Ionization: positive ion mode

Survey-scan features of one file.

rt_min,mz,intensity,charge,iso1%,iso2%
13.38,633.378,3.1e1,-,-,-
13.38,375.236,2.4e1,-,-,-
13.38,655.359,2.1e1,-,-,-
13.38,101.074,1.7e1,-,-,-
13.38,262.218,1.7e1,-,-,-
13.39,869.416,2.2e1,-,-,-
13.40,186.978,3.7e1,-,-,-
13.40,335.244,2.7e1,-,-,-
13.40,615.365,6.4e1,-,-,-
13.41,140.997,3.4e1,-,-,-
13.41,141.959,2.5e1,-,-,-
13.41,243.880,2.0e1,-,-,-
13.42,655.350,2.1e1,-,-,-
13.43,336.310,3.2e1,-,-,-
13.43,300.964,1.8e1,-,-,-
13.44,565.179,1.8e1,-,-,-
13.45,381.223,1.7e1,-,-,-
13.45,634.355,1.4e1,-,-,-
13.45,141.966,5.2e1,-,-,-
13.45,184.987,5.0e1,-,-,-
13.45,142.991,2.3e1,-,-,-
13.46,615.358,7.5e1,-,-,-
13.46,302.972,6.5e1,-,-,-
13.47,524.340,4.1e1,-,-,-
13.47,474.251,2.8e1,-,-,-
13.47,631.356,2.7e1,-,-,-
13.47,291.601,2.6e1,-,-,-
13.47,223.984,2.6e1,-,-,-
13.47,1013.437,1.8e1,-,-,-
13.48,655.364,2.7e1,-,-,-
13.48,141.991,2.5e1,-,-,-
13.49,632.362,4.3e1,-,-,-
13.49,165.988,1.9e1,-,-,-
13.50,512.197,2.1e1,-,-,-
13.51,991.472,4.3e1,-,-,-
13.51,649.361,2.0e1,-,-,-
13.51,531.233,5.7e1,-,-,-
13.51,893.420,5.2e1,-,-,-
13.51,182.967,3.9e1,-,-,-
13.51,987.446,3.8e1,1,74,-
